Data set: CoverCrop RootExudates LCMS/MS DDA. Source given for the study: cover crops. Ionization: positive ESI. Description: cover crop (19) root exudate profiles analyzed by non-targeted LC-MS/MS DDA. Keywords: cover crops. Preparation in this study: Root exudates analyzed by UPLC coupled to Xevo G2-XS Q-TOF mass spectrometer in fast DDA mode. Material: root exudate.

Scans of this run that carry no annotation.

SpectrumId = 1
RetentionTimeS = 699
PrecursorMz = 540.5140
m/z, intensidad
256.267, 1000
311.292, 983
133.086, 874
327.205, 713
284.303, 599
373.291, 503
311.318, 471
177.113, 371
151.106, 323
495.197, 245
89.063, 198
283.273, 180
255.230, 168
421.965, 150
378.097, 144
189.017, 126
169.093, 120
233.079, 120
257.277, 120
259.118, 120
459.719, 120
283.181, 114
312.287, 114
193.069, 108
247.869, 108
309.191, 108
459.321, 108

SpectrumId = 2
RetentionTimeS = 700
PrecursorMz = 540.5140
m/z, intensidad
256.261, 1000
311.301, 676
284.305, 543
311.286, 419
484.306, 327
327.215, 325
271.329, 304
327.195, 269
133.087, 220
255.029, 214
458.111, 208
251.068, 179
284.290, 155
206.896, 149
95.087, 143
114.067, 143
491.398, 143
189.057, 137
221.131, 137
90.065, 131
257.070, 131
204.098, 125
219.873, 125
89.060, 119
279.208, 119
285.296, 119
412.740, 119
441.790, 119

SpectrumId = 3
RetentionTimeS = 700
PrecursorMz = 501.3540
m/z, intensidad
135.081, 1000
109.102, 979
419.866, 872
295.181, 851
483.216, 809
318.238, 681
194.127, 660
433.242, 532
126.131, 511
317.963, 511
357.111, 468
399.224, 426
418.917, 404
484.185, 404
133.074, 383
274.153, 383
288.095, 383
350.100, 383

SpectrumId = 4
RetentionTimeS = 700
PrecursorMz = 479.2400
m/z, intensidad
318.165, 1000
156.054, 580
367.136, 216
156.063, 200
206.036, 163
205.042, 152
343.226, 149
157.060, 136
319.160, 123
319.178, 118
367.123, 112
317.159, 111
183.092, 104
479.233, 90
317.146, 78
283.055, 64
281.159, 59
349.154, 57
217.930, 55
269.046, 55
279.115, 55
157.069, 52
184.102, 50
355.291, 50
154.053, 47
213.152, 47
216.918, 47
265.104, 47

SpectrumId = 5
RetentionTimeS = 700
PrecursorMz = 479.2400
m/z, intensidad
318.165, 1000
156.053, 445
367.135, 405
157.057, 147
205.031, 145
319.169, 91
317.154, 89
156.063, 76
366.125, 72
240.076, 64
316.149, 62
392.283, 52
157.067, 48
165.051, 46
301.157, 46
321.232, 46
307.094, 44
183.081, 42
356.096, 42
368.136, 40
368.147, 40

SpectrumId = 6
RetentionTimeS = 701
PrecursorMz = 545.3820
m/z, intensidad
437.139, 1000
323.165, 420
197.053, 408
385.174, 370
489.225, 346
292.219, 296
485.394, 296
377.169, 284
292.998, 272
80.947, 247
187.106, 247
251.984, 247
422.878, 247
488.198, 247
302.679, 235
232.094, 222
342.652, 222

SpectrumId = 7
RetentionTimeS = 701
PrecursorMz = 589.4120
m/z, intensidad
466.857, 1000
578.668, 1000
412.118, 806
270.875, 774
415.206, 677
406.929, 645
252.014, 613
317.092, 613
436.980, 613
198.867, 580
385.948, 580
447.347, 580

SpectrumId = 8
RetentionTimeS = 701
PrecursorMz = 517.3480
m/z, intensidad
156.971, 1000
300.125, 971
191.182, 800
357.031, 715
394.056, 686
100.110, 572
298.773, 572
389.265, 572
265.998, 514
343.220, 514

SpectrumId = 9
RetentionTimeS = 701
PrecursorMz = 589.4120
m/z, intensidad
477.065, 1000
240.128, 889
479.935, 741
491.339, 500
306.328, 482
363.187, 444
418.185, 444
450.927, 407
548.392, 389
518.324, 370
522.207, 352
414.078, 333
489.052, 333
547.877, 333

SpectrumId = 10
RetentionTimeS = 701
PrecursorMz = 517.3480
m/z, intensidad
489.940, 1000
354.981, 802
300.950, 229
477.331, 229
180.108, 208
237.118, 208
242.846, 208
394.766, 208
173.991, 188
234.995, 188
251.121, 188
340.127, 188
361.238, 188
386.109, 188

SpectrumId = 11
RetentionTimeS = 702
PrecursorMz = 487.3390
m/z, intensidad
216.925, 1000
273.142, 939
367.124, 909
447.312, 879
265.214, 818
161.107, 727
299.003, 727
153.062, 697
209.078, 697
445.228, 666
469.257, 666
447.259, 636
206.996, 606
224.921, 606
333.722, 606
344.207, 606
406.251, 576
459.275, 576
224.992, 545
229.076, 545
265.096, 545
361.251, 545
385.911, 545

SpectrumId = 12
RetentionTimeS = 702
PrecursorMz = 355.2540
m/z, intensidad
164.873, 1000
254.872, 982
109.033, 860
123.119, 842
255.867, 777
164.886, 772
183.000, 754
255.877, 749
60.059, 631
161.132, 561
179.072, 491
210.875, 473
273.137, 473
94.038, 403
149.093, 403
147.124, 386
219.210, 386
212.091, 368
256.957, 351
267.149, 351
313.175, 351
194.968, 333
121.097, 316
161.053, 316
212.051, 316

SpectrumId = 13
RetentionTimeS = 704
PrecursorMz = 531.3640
m/z, intensidad
491.087, 1000
485.324, 639
334.783, 617
284.310, 575
399.267, 532
177.031, 511
319.929, 468
191.057, 426
485.277, 426
116.108, 404
391.164, 404
403.312, 404
318.148, 383
327.029, 383
409.284, 383

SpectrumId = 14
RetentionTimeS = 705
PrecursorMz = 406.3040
m/z, intensidad
360.329, 1000
320.046, 180
361.332, 139
249.221, 91
361.318, 84
160.959, 72
264.864, 72
203.056, 66
249.127, 66
361.344, 66
133.086, 58
187.107, 50
201.124, 50
317.837, 50
390.177, 50

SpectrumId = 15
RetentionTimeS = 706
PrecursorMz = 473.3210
m/z, intensidad
473.317, 1000
201.020, 542
458.178, 339
179.071, 279
271.120, 237
456.385, 237
247.124, 212
100.118, 169
151.147, 161
231.105, 161
447.262, 161

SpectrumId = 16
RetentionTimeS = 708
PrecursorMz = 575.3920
m/z, intensidad
222.899, 1000
491.268, 673
483.386, 443
176.067, 426
507.295, 410
379.010, 361
281.172, 328
295.306, 328
398.835, 328
537.383, 328
245.114, 312
308.975, 295
534.348, 295

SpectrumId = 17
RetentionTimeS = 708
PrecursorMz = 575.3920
m/z, intensidad
476.305, 1000
443.063, 524
284.959, 305
488.962, 293
264.870, 268
434.939, 232
203.030, 219
256.269, 219
273.072, 219
415.000, 219
518.388, 219
534.209, 219
558.357, 219

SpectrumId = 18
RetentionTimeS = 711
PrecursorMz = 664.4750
m/z, intensidad
523.474, 1000
523.456, 373
524.505, 168
524.483, 128
302.088, 100
365.810, 98
239.244, 92
540.006, 83
577.425, 83
598.042, 83
191.139, 77
608.381, 74
469.303, 71
621.373, 71
293.853, 65
422.785, 65
549.127, 65
387.287, 59
241.922, 56
281.239, 56
580.332, 56
583.936, 56
604.428, 56
318.165, 53

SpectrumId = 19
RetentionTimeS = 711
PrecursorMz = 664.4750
m/z, intensidad
523.473, 1000
524.474, 290
523.508, 121
436.769, 95
386.047, 87
368.858, 66
313.268, 50
436.271, 50
252.125, 46
621.437, 46
581.395, 44
636.419, 44
339.929, 42
538.425, 40

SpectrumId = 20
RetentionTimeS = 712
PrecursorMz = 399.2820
m/z, intensidad
270.011, 1000
174.107, 921
191.075, 921
239.171, 763
294.107, 763
381.313, 684
381.210, 579
123.039, 553
200.961, 553
244.873, 553
274.145, 527
299.105, 527
279.119, 500
372.278, 500
121.061, 474
189.058, 474
217.006, 474
358.232, 474

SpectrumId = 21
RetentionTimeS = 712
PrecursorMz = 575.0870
m/z, intensidad
256.941, 1000
535.166, 1000
196.865, 828
222.896, 759
125.946, 724
535.482, 724
382.182, 690
323.146, 655

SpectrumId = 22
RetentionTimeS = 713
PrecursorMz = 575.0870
m/z, intensidad
575.095, 1000
529.780, 764
511.810, 348
348.104, 326
295.273, 292
429.062, 258
534.202, 258
145.031, 247
454.832, 213
191.044, 202
250.958, 202
265.067, 202

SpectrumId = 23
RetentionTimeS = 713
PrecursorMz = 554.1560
m/z, intensidad
355.070, 1000
223.064, 298
356.072, 237
281.053, 180
371.101, 129
266.998, 107
207.038, 75
371.121, 56

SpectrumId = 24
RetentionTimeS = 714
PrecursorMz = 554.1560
m/z, intensidad
355.071, 1000
223.065, 284
267.001, 209
356.069, 208
281.054, 184
371.100, 159
356.081, 127
224.064, 96
341.017, 53
207.042, 48
282.052, 46
372.102, 41

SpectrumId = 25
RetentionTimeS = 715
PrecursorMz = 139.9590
m/z, intensidad
100.076, 1000
80.974, 206
98.961, 118
81.071, 63
99.962, 60
92.050, 58
93.071, 58
98.982, 50
57.932, 48

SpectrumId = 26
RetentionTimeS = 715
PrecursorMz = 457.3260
m/z, intensidad
315.157, 1000
196.871, 902
352.230, 732
222.869, 634
261.131, 561
246.979, 536
393.889, 512
184.886, 488
377.120, 488
166.093, 463
219.021, 463
221.110, 463
170.958, 439
317.186, 439
335.834, 439

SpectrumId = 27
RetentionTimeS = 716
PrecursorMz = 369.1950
m/z, intensidad
149.064, 1000
211.073, 505
311.297, 486
140.046, 369
233.074, 233
195.105, 223
195.135, 223
249.183, 223
170.155, 214
221.152, 214
324.317, 214
281.136, 204
294.161, 204
135.081, 194
197.071, 194
137.116, 175
179.138, 175
207.097, 175
254.134, 175
281.162, 175
300.170, 175
324.124, 175

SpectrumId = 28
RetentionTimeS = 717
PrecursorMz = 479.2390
m/z, intensidad
318.165, 1000
156.054, 721
157.063, 402
367.144, 353
319.169, 252
317.160, 229
183.092, 169
206.040, 151
157.057, 122
147.087, 86
219.049, 86
302.074, 68
348.885, 68
133.083, 65
205.027, 62
287.125, 62
461.262, 62
295.039, 59
301.097, 59
144.928, 56
319.062, 56
249.069, 53
431.258, 53

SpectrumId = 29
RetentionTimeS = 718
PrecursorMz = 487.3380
m/z, intensidad
461.924, 1000
107.971, 828
435.880, 743
393.214, 685
447.327, 657
265.012, 628
311.062, 628
231.030, 600
201.025, 572
255.151, 543
447.314, 543
261.107, 514
263.154, 514
312.114, 514
429.334, 514
432.117, 514

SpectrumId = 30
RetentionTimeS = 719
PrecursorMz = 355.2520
m/z, intensidad
254.866, 1000
310.318, 606
151.071, 289
254.886, 239
135.036, 204
160.024, 197
124.086, 190
150.089, 190
179.144, 176
164.876, 169
165.874, 169
166.891, 169
208.155, 169
355.257, 162
91.055, 148
149.075, 148
165.050, 141
195.133, 141
315.093, 141
321.208, 141
210.884, 134
283.074, 134
287.150, 134
191.103, 127
255.866, 127
315.083, 127

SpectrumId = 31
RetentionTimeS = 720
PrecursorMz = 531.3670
m/z, intensidad
361.290, 1000
503.419, 661
225.016, 643
521.258, 536
427.058, 518
441.319, 500
491.417, 500
480.312, 446
243.128, 411
328.880, 393
173.016, 375
343.199, 375
460.137, 375
112.897, 357
407.115, 357
522.249, 357
514.374, 321

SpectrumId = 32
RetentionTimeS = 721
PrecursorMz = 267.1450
m/z, intensidad
98.984, 1000
98.992, 403
80.973, 216
225.142, 106
99.995, 95
204.184, 93
69.072, 87
80.978, 73
85.101, 66
142.015, 56
109.099, 53
81.076, 50
95.051, 48
135.119, 48
227.022, 48

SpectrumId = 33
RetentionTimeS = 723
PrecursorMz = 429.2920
m/z, intensidad
347.089, 1000
228.085, 776
160.041, 569
162.054, 535
80.950, 517
315.276, 483
216.922, 466
370.177, 466
109.065, 448
282.057, 448
321.317, 414
389.223, 414
90.982, 379
411.181, 362
366.316, 345
389.202, 345
281.170, 328
163.074, 310
195.058, 310

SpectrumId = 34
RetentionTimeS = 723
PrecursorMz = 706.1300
m/z, intensidad
196.872, 1000
637.419, 898
470.874, 641
411.947, 615
689.513, 615
558.090, 564
670.946, 538
467.820, 513
565.487, 513
675.028, 513
677.819, 513

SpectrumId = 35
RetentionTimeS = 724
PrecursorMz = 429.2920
m/z, intensidad
239.118, 1000
259.102, 578
147.113, 533
278.099, 533
303.276, 533
388.021, 533
165.044, 445
371.166, 445
136.054, 422
271.053, 422
293.060, 422
389.212, 422
90.977, 400
228.932, 400
251.133, 400
337.252, 400

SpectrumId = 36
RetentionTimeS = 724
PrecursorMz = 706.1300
m/z, intensidad
706.140, 1000
449.327, 178
384.973, 119
647.387, 119
213.048, 100
370.091, 100
177.127, 89
242.076, 89
193.988, 85
428.232, 82
374.997, 74
417.878, 74
557.706, 74
591.824, 74
255.165, 71
80.954, 67
479.127, 67
513.759, 67

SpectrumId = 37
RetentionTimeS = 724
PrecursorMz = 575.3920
m/z, intensidad
242.104, 1000
345.213, 1000
430.305, 758
567.203, 727
272.838, 697
384.881, 697
152.003, 576
492.981, 576
225.889, 546
288.969, 546
289.827, 546
315.090, 546
349.062, 546
354.835, 546
402.221, 546
503.445, 546

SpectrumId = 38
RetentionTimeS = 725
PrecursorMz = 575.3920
m/z, intensidad
290.941, 1000
409.124, 800
558.049, 767
356.889, 700
371.157, 666
432.835, 666
463.125, 633
335.219, 600
445.031, 600
463.143, 600

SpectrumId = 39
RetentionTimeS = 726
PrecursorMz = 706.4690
m/z, intensidad
706.472, 1000
463.726, 126
275.992, 95
334.094, 72
562.197, 62
689.384, 57
622.386, 52
226.945, 50
613.997, 50
679.477, 50
445.066, 48
615.398, 48
661.065, 48
231.971, 43
437.732, 43
512.844, 43
644.625, 43

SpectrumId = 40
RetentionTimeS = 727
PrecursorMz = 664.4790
m/z, intensidad
523.473, 1000
524.477, 479
524.461, 169
524.494, 158
221.235, 77

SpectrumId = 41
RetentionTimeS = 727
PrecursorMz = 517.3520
m/z, intensidad
133.984, 1000
500.344, 943
135.083, 743
218.920, 571
205.086, 543
235.056, 543
417.285, 543
434.998, 543
233.063, 514
290.936, 514
322.954, 514
443.214, 514
477.242, 514

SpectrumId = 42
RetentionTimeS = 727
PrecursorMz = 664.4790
m/z, intensidad
523.472, 1000
524.474, 624
523.495, 405
537.364, 101
524.514, 68
284.908, 48
351.235, 46

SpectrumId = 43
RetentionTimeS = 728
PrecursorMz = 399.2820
m/z, intensidad
217.117, 1000
109.035, 578
358.148, 389
399.277, 367
241.021, 333
382.208, 300
227.083, 289
383.179, 278
224.897, 233
266.113, 233
358.215, 233
91.055, 222
121.065, 222
163.072, 222
278.960, 222
232.975, 211
251.050, 211
341.231, 211
191.159, 200
229.088, 200
284.233, 200
326.104, 200
381.947, 200

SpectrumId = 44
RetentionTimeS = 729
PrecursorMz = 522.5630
m/z, intensidad
239.246, 1000
211.200, 478
123.946, 467
137.133, 356
85.107, 344
67.053, 256
99.086, 256
282.111, 256
367.797, 245
248.986, 233
302.821, 233
476.907, 233
238.993, 222
242.150, 222
522.558, 222
203.031, 211
230.840, 211
71.078, 200
84.091, 200
135.076, 200
326.112, 200
438.155, 200
463.308, 200

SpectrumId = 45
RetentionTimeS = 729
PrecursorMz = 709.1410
m/z, intensidad
709.151, 1000
463.041, 39
701.917, 35
572.939, 30
211.134, 29
420.940, 29
446.774, 26
480.224, 26
167.993, 24
467.912, 24
618.078, 24
254.939, 23
345.818, 21
586.290, 21

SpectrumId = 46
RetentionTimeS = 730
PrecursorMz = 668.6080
m/z, intensidad
311.298, 1000
283.263, 970
355.091, 435
312.309, 215
283.244, 170
311.283, 169
406.826, 148
324.232, 144
464.145, 121
641.381, 112
284.270, 103
581.856, 103
313.282, 99
502.707, 94
312.288, 90
473.300, 90
525.467, 90
330.797, 85
358.318, 85
267.004, 81
363.276, 81
479.665, 81
629.925, 81
651.604, 81

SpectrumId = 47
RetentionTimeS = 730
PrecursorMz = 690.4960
m/z, intensidad
549.486, 1000
549.509, 524
550.495, 295
117.092, 49
539.144, 47
551.508, 47
554.005, 47
163.144, 45
663.398, 41

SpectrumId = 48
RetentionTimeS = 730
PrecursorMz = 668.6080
m/z, intensidad
283.259, 1000
311.293, 947
283.274, 567
311.306, 442
312.298, 175
284.276, 156
345.253, 65
439.763, 65
395.254, 62
233.919, 57
660.409, 57
82.946, 54
345.114, 54
576.709, 54
640.360, 54
648.356, 54
371.071, 51
576.917, 51
606.467, 51
284.260, 48
522.536, 48
612.162, 48

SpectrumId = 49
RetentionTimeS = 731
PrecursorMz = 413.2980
m/z, intensidad
326.057, 1000
199.010, 780
372.170, 660
284.798, 560
395.175, 540
79.056, 480
368.307, 480
137.050, 460
289.833, 420
330.849, 420
385.288, 420
175.027, 400
167.141, 380
209.093, 380
127.006, 360
196.105, 360
245.115, 360
338.258, 360

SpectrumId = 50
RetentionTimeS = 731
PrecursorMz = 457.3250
m/z, intensidad
165.032, 1000
248.089, 1000
133.066, 893
259.960, 857
94.037, 821
195.099, 821
349.424, 821
204.000, 750
261.136, 750
358.122, 750
454.107, 750
165.049, 715
165.090, 715
226.792, 715
355.990, 715
215.022, 679
383.037, 679
201.049, 643
283.259, 643
334.101, 643

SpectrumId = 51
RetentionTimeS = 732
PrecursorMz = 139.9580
m/z, intensidad
100.076, 1000
100.083, 329
80.977, 259
98.063, 111
80.968, 80
111.080, 65
98.962, 63
81.055, 60
58.023, 48
80.965, 47
